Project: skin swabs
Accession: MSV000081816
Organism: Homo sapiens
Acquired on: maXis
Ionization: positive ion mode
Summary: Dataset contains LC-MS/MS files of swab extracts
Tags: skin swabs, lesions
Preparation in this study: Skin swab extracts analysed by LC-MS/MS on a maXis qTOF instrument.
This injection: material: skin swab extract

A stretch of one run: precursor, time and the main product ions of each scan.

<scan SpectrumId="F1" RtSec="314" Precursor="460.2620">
<masses>91.0384 107.0796 119.0834 119.1117 120.0865 125.0575 133.0783 135.0779 136.0804 147.0592 199.0730 211.9301 213.9722 247.1299 251.1349 279.1606 281.1338 282.1364 295.0613 295.1148 325.1450 340.2672 341.2341 344.1982 382.2630 398.1989 401.0887 401.1395 408.2627 415.2113 416.2148 417.2119 425.3049 430.6504 439.2036 440.2430</masses>
<heights>3 5 100 4 12 3 5 32 4 3 4 4 4 3 3 3 18 3 2 7 3 4 2 3 4 3 3 3 3 100 21 7 3 3 3 3</heights>
</scan>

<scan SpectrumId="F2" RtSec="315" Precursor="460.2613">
<masses>89.0601 103.0720 119.0837 120.0853 125.0597 129.0487 133.0623 135.0792 137.0886 145.0424 161.1083 173.0724 193.0540 193.1330 193.9144 215.1191 233.1567 249.0895 281.1353 282.1404 300.2062 335.1739 357.2005 367.2317 379.3323 386.1814 415.1301 415.1754 415.2120 416.2112 420.2435 437.2301 440.3220 442.1608 458.2743 458.3482</masses>
<heights>6 6 67 13 5 5 3 24 4 4 5 4 6 6 5 3 4 3 12 7 6 3 3 4 3 3 5 15 100 14 3 6 5 3 4 5</heights>
</scan>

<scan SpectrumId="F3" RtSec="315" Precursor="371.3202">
<masses>211.2034 242.2029 253.2161 268.2630 269.2597 277.2188 327.1994 371.3253</masses>
<heights>3 2 6 100 17 2 2 21</heights>
</scan>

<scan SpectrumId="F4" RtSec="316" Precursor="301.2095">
<masses>90.8878 95.0834 123.1146 159.1138 159.1246 173.1310 177.1075 185.1320 186.1360 193.1208 201.1622 205.1207 213.0529 231.1439 244.1407 255.2100 256.2079 261.1812 268.2609 281.1797 282.2693 283.2195 299.2011 301.2121</masses>
<heights>5 14 12 12 11 7 10 8 8 9 10 10 8 9 6 31 13 9 19 8 7 3 6 100</heights>
</scan>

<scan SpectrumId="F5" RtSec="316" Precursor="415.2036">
<masses>107.0748 119.0821 120.0840 129.0914 135.0787 151.0716 165.1249 166.1654 167.1035 173.1328 228.1186 243.0690 255.1031 267.8763 309.1553 313.2021 318.6817 323.2144 335.1219 357.2916 364.7671 367.2732 374.1859 380.0509 381.1987 396.1707 399.2500 407.9432 413.2738 413.3134 415.2078</masses>
<heights>14 100 13 19 25 3 13 18 9 16 8 14 12 9 6 20 21 11 11 10 14 8 11 7 6 7 4 7 16 6 23</heights>
</scan>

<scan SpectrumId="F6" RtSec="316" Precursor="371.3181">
<masses>119.0843 149.0925 157.0479 170.0711 191.1724 203.1425 209.1814 212.2110 236.1346 253.2088 255.2176 268.2613 269.2712 298.2503 302.7831 311.1882 332.1401 333.9212 336.2300 349.0131 351.2114 353.1628 353.2019 353.2251 354.2395 354.3467 355.2238 356.2066 369.1887 371.3229</masses>
<heights>9 9 6 3 5 5 7 9 6 5 8 100 15 5 5 5 8 3 2 8 7 8 5 14 5 8 7 6 7 35</heights>
</scan>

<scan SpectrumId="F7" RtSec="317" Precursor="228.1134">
<masses>95.0854 193.1301</masses>
<heights>100 99</heights>
</scan>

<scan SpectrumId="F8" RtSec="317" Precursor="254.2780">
<masses>195.0842 239.1922</masses>
<heights>93 100</heights>
</scan>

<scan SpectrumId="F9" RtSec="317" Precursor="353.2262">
<masses>107.0878 107.0951 121.0998 149.0934 167.1051 168.0872 168.1116 175.1086 189.0915 243.1376 243.2183 245.2263 249.1743 257.1535 259.2038 273.2162 277.2128 287.2159 290.2275 293.1197 307.2260 307.2943 308.2266 309.2348 313.9928 317.1743 317.2146 318.0555 319.2259 329.2029 330.6830 331.2956 335.2240 336.2386 337.2348 338.2565</masses>
<heights>4 4 7 5 100 5 17 6 3 5 4 4 6 4 4 5 4 4 4 5 34 6 7 4 5 3 8 4 21 4 4 7 18 5 24 5</heights>
</scan>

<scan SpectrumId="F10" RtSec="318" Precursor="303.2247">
<masses>81.0679 133.0902 133.1057 135.1158 149.1346 150.1621 151.1042 163.0734 167.0724 176.1080 179.0996 199.1087 201.1620 202.1650 203.1008 216.1837 239.1734 240.0452 248.1586 255.1447 255.2013 257.2113 257.2330 267.2047 283.1673 284.1772 284.2911 285.1934 285.2311 287.2082 288.7794 301.2070 301.2424 303.2279</masses>
<heights>22 26 20 21 31 23 16 17 6 19 16 12 52 14 19 16 12 20 17 16 13 24 22 9 15 13 22 9 18 9 6 42 24 100</heights>
</scan>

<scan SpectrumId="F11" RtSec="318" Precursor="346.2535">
<masses>87.0414 93.0695 102.0516 109.0988 127.1462 135.1151 150.1297 151.1075 186.9908 188.1266 189.1251 206.1369 216.1943 219.2098 227.1098 228.1142 240.2291 248.1209 303.2253 309.2224 329.2351</masses>
<heights>15 19 19 17 19 17 15 23 18 100 44 26 12 15 13 12 12 16 17 23 8</heights>
</scan>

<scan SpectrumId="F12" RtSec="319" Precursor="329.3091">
<masses>99.1130 113.0939 123.0789 127.1466 149.0552 159.0809 167.1041 169.1262 189.1100 209.0843 251.1968 256.0956 262.9152 267.2007 268.2601 269.2609 285.1818 288.0659 295.2192 296.2330 300.1678 312.2575 327.1604 327.2462 327.2760 327.3446 329.3134</masses>
<heights>5 4 4 2 4 3 4 3 2 2 7 3 4 3 100 21 7 4 5 3 3 2 5 3 3 3 89</heights>
</scan>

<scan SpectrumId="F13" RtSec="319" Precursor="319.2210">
<masses>121.0987 136.9153 137.0874 165.0942 187.0618 192.0494 199.1495 254.1910 255.1233 255.1987 256.2124 257.1806 258.2714 259.1697 261.1844 270.2835 271.2086 271.2834 273.2215 274.2256 278.1726 301.2134 302.2142 303.2294 308.9084 319.2213</masses>
<heights>45 29 25 33 15 25 33 7 8 52 36 50 22 22 21 18 22 55 100 39 6 61 23 26 28 83</heights>
</scan>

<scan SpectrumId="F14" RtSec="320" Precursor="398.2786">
<masses>80.9446 101.0597 193.1189 201.1652 207.1268 235.1151 245.1948 247.1283 273.1951 333.2607 340.1639 347.1190 354.2202 359.1977 364.0439 375.0382 379.2860 380.2770 396.1921 396.2232</masses>
<heights>43 35 69 62 76 100 48 25 64 43 48 38 48 74 32 61 68 78 76 58</heights>
</scan>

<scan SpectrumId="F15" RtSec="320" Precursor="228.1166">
<masses>151.1413 168.0854 228.1152</masses>
<heights>20 18 100</heights>
</scan>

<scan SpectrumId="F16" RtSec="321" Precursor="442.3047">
<masses>88.0416 103.0430 133.0829 138.9176 167.1456 175.9926 183.1373 201.1627 221.1367 231.2492 232.1072 239.1187 244.0833 286.1339 299.0481 315.1330 319.1149 319.1602 325.1381 331.1825 337.1262 349.2979 355.2260 363.8222 373.1603 377.1263 379.1667 385.0957 389.2252 392.2087 396.1619 397.1822 397.3005 401.1638 424.2925 440.3056</masses>
<heights>35 30 43 32 100 88 56 80 63 51 46 63 30 37 40 65 46 38 46 37 68 60 41 41 35 49 36 67 39 48 89 45 39 73 49 57</heights>
</scan>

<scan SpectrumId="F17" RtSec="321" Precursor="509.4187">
<masses>175.0982 191.0965 195.1224 226.2132 227.2197 229.1537 247.1275 261.0703 264.1756 266.1425 266.2111 270.2380 271.1487 314.2240 314.2655 314.3757 315.2690 326.2209 327.1748 349.1763 358.2958 359.2997 360.3030 402.3230 403.3244 407.1674 435.1821 446.3479 447.3497 448.3515 457.3489 464.3694 473.3679 485.2978 490.3718 492.3735</masses>
<heights>6 7 14 16 12 7 6 19 7 9 30 23 6 7 100 11 22 17 7 6 92 40 8 71 35 19 9 40 17 8 6 6 7 8 71 6</heights>
</scan>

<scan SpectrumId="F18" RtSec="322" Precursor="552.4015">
<masses>85.0552 89.0578 103.0763 133.0860 147.0991 163.0589 176.1246 187.1321 270.2402 272.2456 314.2639 315.2675 325.2013 331.1749 345.2039 358.2936 359.2982 370.2419 381.8839 402.3165 403.3227 403.4137 404.3235 446.3435 446.4135 447.3411 453.0163 478.8153 490.3730 491.3746 508.3866 519.3448 534.3983 535.3251 536.3884 552.4047</masses>
<heights>6 4 6 5 5 6 4 6 20 5 48 7 4 5 5 68 15 6 5 100 24 5 5 54 5 20 5 7 12 10 7 4 31 4 5 78</heights>
</scan>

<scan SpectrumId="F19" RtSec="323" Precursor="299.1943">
<masses>95.0822 141.0541 159.1155 161.1298 174.9518 199.0883 225.1600 239.2367 249.8556 253.1961 254.1952 255.2456 262.2065 263.2304 279.2303 280.1868 282.1289 283.1870</masses>
<heights>19 15 16 12 17 19 6 17 13 100 17 30 15 15 4 12 23 17</heights>
</scan>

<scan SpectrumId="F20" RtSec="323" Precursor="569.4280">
<masses>124.0769 133.0831 177.1116 199.1439 209.1234 221.1343 226.1943 227.1552 228.1158 229.0980 270.2378 295.2296 303.1766 314.2708 319.1101 336.1667 358.2919 359.2924 360.2948 371.2436 385.1591 389.2169 404.7458 406.2521 415.3215 417.3029 446.3476 490.3009 490.3783 491.3895 526.0747 531.3674 534.3969 535.4160 552.4095 553.4259</masses>
<heights>15 14 9 13 15 9 10 14 12 10 39 13 10 60 12 11 100 21 9 13 19 11 13 12 13 10 32 10 33 14 11 10 34 14 99 26</heights>
</scan>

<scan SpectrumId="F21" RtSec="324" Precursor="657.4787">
<masses>102.0636 117.0919 124.0797 133.0845 146.0908 151.0722 162.1171 175.1321 176.0369 185.1596 199.1245 222.1448 271.1931 325.1408 339.2001 358.2956 359.2919 402.3204 403.3188 446.3466 447.3534 459.3073 474.9745 483.3551 490.3707 491.3742 524.1001 534.4009 535.4012 579.4284 619.8319 640.4055 640.4589 641.4169 641.4710 642.4589</masses>
<heights>7 13 9 13 6 6 6 16 6 6 7 7 6 8 7 52 8 44 11 30 6 13 7 7 55 11 7 19 11 12 7 9 100 6 25 10</heights>
</scan>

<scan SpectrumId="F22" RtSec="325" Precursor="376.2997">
<masses>95.0854 101.0583 133.0898 137.0870 194.1350 195.1164 220.1002 226.2148 227.2189 228.2150 228.8029 231.1085 238.8183 262.2616 263.2378 267.2446 288.1942 295.2614 317.0888 339.2567 340.2255 357.1909 357.3969 359.1921 374.2307</masses>
<heights>4 11 16 15 8 19 8 100 31 10 4 6 8 11 10 8 9 9 12 11 12 9 11 11 9</heights>
</scan>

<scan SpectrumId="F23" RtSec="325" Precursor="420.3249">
<masses>103.0743 115.0950 133.0823 135.1155 172.0031 177.1007 226.2144 226.2735 227.2197 228.2208 229.1180 229.1949 238.1620 239.1510 239.1972 261.1216 262.1256 270.2411 322.0186 323.2176 331.2159 343.0763 349.1780 376.1242 376.3003 381.2137 393.2138 394.2070 398.1303 403.0200 403.2362 413.1419 420.3309</masses>
<heights>5 3 6 4 4 3 100 7 26 5 4 5 7 5 5 9 5 3 5 5 2 4 5 3 3 3 3 5 4 4 4 4 43</heights>
</scan>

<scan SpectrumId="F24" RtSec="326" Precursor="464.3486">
<masses>122.1644 147.1033 183.0965 191.1240 192.0664 195.1087 214.9625 215.1271 226.1735 226.2134 226.2508 227.2184 228.1168 241.1113 273.8708 282.1918 284.1897 291.1052 314.2672 349.1557 362.1659 363.2579 365.7208 377.0191 389.1847 395.1869 395.2092 406.2494 417.2957 418.2908 420.3393 427.2718 430.3012 441.1398 462.2815 462.3832</masses>
<heights>2 11 7 7 5 7 5 5 5 100 11 10 5 7 6 23 7 9 4 8 7 5 5 7 6 6 6 6 5 7 4 4 4 7 4 5</heights>
</scan>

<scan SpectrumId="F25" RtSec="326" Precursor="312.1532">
<masses>98.9833 112.0725 143.0033 151.1096 165.1064 169.0501 169.0664 169.0863 171.0760 173.1171 179.1380 198.0668 199.0697 204.1139 217.2590 227.0680 268.2562 295.1633 296.2248 310.1627 312.1544</masses>
<heights>12 3 7 12 19 13 9 14 16 29 9 3 9 11 12 43 17 19 10 7 100</heights>
</scan>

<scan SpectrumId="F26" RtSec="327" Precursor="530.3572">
<masses>103.0736 117.0882 133.0860 147.1071 149.0218 166.0881 191.1239 193.0505 216.8652 220.8701 229.1227 230.0714 237.1832 275.0601 275.1238 281.1869 306.1381 325.1330 386.1961 393.2997 414.2669 429.2426 431.1519 442.3076 453.3051 507.0946 509.1369 510.2397 515.2392 515.2861 515.3352 523.3036 527.3164 527.3649 528.3293 530.3630</masses>
<heights>9 6 6 9 8 9 8 5 5 5 8 8 7 6 4 5 6 6 5 7 7 4 6 5 11 5 6 4 5 8 6 4 4 5 7 100</heights>
</scan>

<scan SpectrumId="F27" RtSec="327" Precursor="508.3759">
<masses>103.0755 119.0854 131.1015 137.1298 148.1097 161.1140 163.1030 169.0630 193.0480 193.1421 209.0782 219.1416 226.2142 231.1593 243.1192 271.2697 279.9505 280.1789 282.7036 300.2745 307.2248 316.2518 341.1617 357.1302 373.0720 391.0000 400.3207 428.1347 454.2004 464.3572 471.3817 476.4001 489.3683 492.3499 505.3173 508.3824</masses>
<heights>30 27 18 29 38 23 29 19 30 26 19 29 100 25 16 28 23 23 14 27 22 28 19 16 22 17 29 18 15 54 23 35 17 25 34 67</heights>
</scan>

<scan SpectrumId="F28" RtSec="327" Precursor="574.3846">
<masses>89.0590 102.0618 103.0352 151.1062 161.1176 177.1100 193.0468 216.1198 219.0947 228.1058 229.0890 236.9930 253.1818 284.1217 294.0231 302.0791 315.1706 325.1314 339.1843 345.1957 371.2138 373.1534 390.3411 394.7202 457.2230 459.2301 499.2364 499.2894 507.9849 533.3102 535.2975 547.3462 557.3413 571.3885 572.3932 574.3909</masses>
<heights>14 11 10 13 12 10 13 10 8 15 10 12 8 10 9 9 8 10 13 9 7 8 8 14 11 10 7 8 7 11 11 10 11 7 16 100</heights>
</scan>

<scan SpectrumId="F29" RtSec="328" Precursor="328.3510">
<masses>155.0695 171.0869 217.1888 226.2124 227.2142 231.2369 235.2008 248.2594 267.2710 268.2667 269.2777 281.1674 293.9306 299.2709 311.1316 311.1838 313.2504 325.8635 326.3373</masses>
<heights>10 4 16 100 12 7 5 7 6 6 6 4 3 8 5 4 5 3 81</heights>
</scan>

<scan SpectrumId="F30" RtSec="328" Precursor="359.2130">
<masses>133.0955 172.9507 197.0474 210.0035 219.0905 265.1978 278.1744 302.2939 322.8132 333.2249 340.2273 341.2105 342.1934 343.2226 355.1430 357.1916 357.2414 359.2177</masses>
<heights>20 19 16 16 11 13 20 11 18 9 11 78 11 14 21 25 16 100</heights>
</scan>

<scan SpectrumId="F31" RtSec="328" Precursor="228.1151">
<masses>192.9533 211.1319</masses>
<heights>100 49</heights>
</scan>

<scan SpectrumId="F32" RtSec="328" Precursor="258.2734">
<masses>153.1271 154.9884 180.1189 189.1647 230.0229</masses>
<heights>87 58 100 61 73</heights>
</scan>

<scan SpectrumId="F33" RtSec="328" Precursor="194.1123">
<masses>128.9894 167.0663 175.0957 194.1149</masses>
<heights>16 16 18 100</heights>
</scan>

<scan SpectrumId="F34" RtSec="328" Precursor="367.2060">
<masses>135.1134 159.1224 163.0647 211.8789 235.0860 253.2015 258.1991 277.2140 302.0481 303.2379 315.1106 325.1473 325.1857 348.1904 364.2608 365.2256 365.3442 367.2043</masses>
<heights>52 49 91 100 70 11 41 73 24 78 20 45 40 50 44 77 60 50</heights>
</scan>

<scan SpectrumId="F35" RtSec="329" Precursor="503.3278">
<masses>121.1004 133.0851 153.0875 163.1455 164.1506 167.1027 187.1469 188.1475 189.1604 190.1651 191.1776 203.1765 205.1566 209.1491 213.1604 216.1756 219.1688 221.1515 223.1618 235.1692 237.1831 247.1638 261.1828 281.2233 393.3113 394.3135 411.3224 412.3266 413.3354 421.3052 439.3175 440.3255 457.3300 458.3314 459.3290 485.3207</masses>
<heights>3 4 5 3 4 3 14 6 12 4 4 4 3 3 3 3 6 3 11 4 4 5 3 4 12 6 49 21 3 7 25 3 100 38 7 8</heights>
</scan>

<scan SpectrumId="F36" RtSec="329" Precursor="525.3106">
<masses>87.0444 101.0522 147.1054 186.1157 187.0502 187.1442 209.0892 227.2198 228.1196 229.1198 236.1514 242.1627 306.9146 318.1912 322.2682 360.1493 368.2654 371.0312 410.2625 411.3388 413.3393 429.2903 433.2791 453.3319 458.3547 459.3410 463.3152 471.2967 482.3161 487.3288 489.3424 505.2958 507.3001 509.3402 522.3359 523.3384</masses>
<heights>80 82 64 60 55 59 49 61 60 47 62 77 64 50 58 52 50 51 54 89 77 53 62 54 79 51 65 67 76 50 60 47 100 49 95 51</heights>
</scan>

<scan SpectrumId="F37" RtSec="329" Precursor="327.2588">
<masses>98.0615 173.1250 203.1062 226.2148 227.2183 228.0510 268.2570 285.2967 290.2258 293.2090 301.1729 311.2185 327.2619</masses>
<heights>32 17 27 100 46 7 22 32 18 16 16 34 92</heights>
</scan>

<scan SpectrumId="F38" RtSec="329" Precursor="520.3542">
<masses>105.0758 109.1003 121.0997 129.0894 133.0857 139.0710 165.0603 173.1139 187.1456 189.1683 193.0456 201.1575 203.1757 217.9823 225.1745 227.0594 269.2218 327.2252 393.3137 397.3055 411.3255 412.3221 424.2552 439.3206 441.3223 457.3300 457.4156 458.3372 459.3414 480.9818 485.3074 486.3235 517.1746 517.3546 518.3827 520.3486</masses>
<heights>8 9 9 9 6 7 9 8 15 9 9 7 11 8 7 8 7 7 13 8 38 20 10 17 7 100 9 38 7 8 15 13 7 7 8 7</heights>
</scan>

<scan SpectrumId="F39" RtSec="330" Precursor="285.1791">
<masses>85.0620 176.1159 185.1314 225.1302 226.1017 239.1849 243.1406 249.1772 267.1740 267.2678 268.1454 285.1760</masses>
<heights>33 5 38 10 29 17 22 25 100 30 20 30</heights>
</scan>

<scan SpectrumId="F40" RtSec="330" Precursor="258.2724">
<masses>149.0721 185.1134 239.2214</masses>
<heights>54 100 55</heights>
</scan>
